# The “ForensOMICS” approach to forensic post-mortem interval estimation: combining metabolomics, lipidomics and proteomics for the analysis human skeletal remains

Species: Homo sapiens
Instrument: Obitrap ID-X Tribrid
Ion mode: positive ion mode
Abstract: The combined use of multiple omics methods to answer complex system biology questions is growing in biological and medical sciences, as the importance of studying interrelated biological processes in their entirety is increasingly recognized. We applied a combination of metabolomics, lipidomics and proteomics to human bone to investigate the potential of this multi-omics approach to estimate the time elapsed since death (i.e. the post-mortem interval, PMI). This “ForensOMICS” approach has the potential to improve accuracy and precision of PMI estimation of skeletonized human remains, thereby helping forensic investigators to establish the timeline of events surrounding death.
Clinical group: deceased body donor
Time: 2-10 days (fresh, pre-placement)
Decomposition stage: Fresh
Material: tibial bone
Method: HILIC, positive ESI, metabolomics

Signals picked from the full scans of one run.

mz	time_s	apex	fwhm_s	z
281.1232	261	1.0e5	5	-
100.0863	262	9.2e4	4	-
553.0185	262	7.0e4	23	-
278.0611	263	3.3e5	4	-
563.0665	263	2.3e5	7	-
463.0781	263	1.4e5	6	-
280.0591	263	1.3e5	6	-
527.0399	263	1.2e5	5	-
252.1081	263	1.1e5	5	-
762.5303	263	1.1e5	5	1
132.1014	263	1.0e5	5	-
384.2350	263	1.0e5	3	-
393.1740	263	8.7e4	8	-
554.3908	263	8.1e4	3	-
595.4173	263	7.3e4	3	-
454.0898	263	6.4e4	3	-
115.0748	263	6.0e4	5	-
555.0062	265	1.1e5	5	-
268.1281	266	1.0e5	10	-
134.0629	266	6.2e4	6	-
533.0246	266	3.5e5	4	1
145.0966	266	2.4e5	8	-
371.1920	266	2.3e5	7	-
285.1547	266	2.0e5	7	-
405.0626	266	1.2e5	6	-
591.0775	266	1.2e5	3	-
642.0438	266	1.2e5	4	-
300.0365	266	1.0e5	7	-
155.0810	266	1.0e5	7	-
288.0402	266	9.0e4	5	-
583.4078	266	8.2e4	5	3
192.1588	266	8.1e4	5	-
208.1073	266	7.1e4	5	-
578.0805	267	3.6e5	4	1
183.0757	267	3.5e5	6	1
482.0193	267	3.5e5	7	1
748.5344	267	3.1e5	3	-
221.0161	267	3.1e5	7	-
307.1366	267	2.8e5	6	-
128.0813	267	2.8e5	5	-
469.0240	267	2.3e5	6	1
269.0015	267	2.2e5	8	-
126.0657	267	2.0e5	5	-
239.0327	267	2.0e5	3	-
992.7414	267	2.0e5	6	-
456.2443	267	1.5e5	6	-
223.0142	267	1.4e5	8	-
964.7102	267	1.2e5	3	-
489.3128	267	1.2e5	2	-
438.2969	267	1.2e5	6	-
242.1126	267	1.1e5	7	-
539.3822	267	1.1e5	3	-
433.0937	267	1.1e5	6	-
343.2079	267	9.5e4	2	-
554.0574	267	9.1e4	7	-
568.7327	267	9.1e4	6	-
207.9957	267	8.4e4	3	-
602.9419	267	7.8e4	3	-
408.1850	267	7.7e4	5	-
464.2981	267	7.7e4	6	-
162.0081	267	7.2e4	10	-
822.5710	267	7.1e4	3	-
412.2182	267	6.9e4	4	-
422.0518	267	6.8e4	8	-
435.0912	267	6.7e4	5	-
318.0244	267	6.6e4	5	-
245.1599	267	6.1e4	7	-
349.1825	267	6.0e4	19	-
538.3434	267	7.5e4	4	-
172.1074	268	6.4e4	7	-
286.1751	269	8.3e4	5	-
170.0806	270	2.7e5	6	-
494.3224	270	2.4e5	6	1
316.1968	270	1.8e5	5	-
109.0756	270	1.6e5	5	-
329.1921	270	1.2e5	5	-
880.6126	270	7.8e4	4	-
431.0780	270	7.2e4	5	-
666.4202	270	7.1e4	3	-
345.1759	270	6.8e4	3	-
197.0914	270	1.4e5	6	-
495.0398	270	1.0e5	5	-
169.0965	270	7.2e4	8	-
497.0373	270	6.5e4	5	-
146.0919	271	2.4e5	5	-
342.2127	271	1.4e5	5	-
329.1808	271	1.2e5	9	-
110.0596	271	9.0e4	7	-
198.1230	272	1.0e5	7	-
192.0761	272	9.8e4	8	-
157.0602	272	6.2e4	8	-
143.0810	273	1.7e5	6	-
182.0894	273	1.3e5	5	-
351.1633	273	1.1e5	10	-
168.0649	273	8.8e4	5	-
482.3595	274	1.4e5	8	-
397.2073	274	8.7e4	18	-
201.1590	275	3.7e5	5	1
145.0966	275	3.4e5	39	-
665.4171	275	2.5e5	5	-
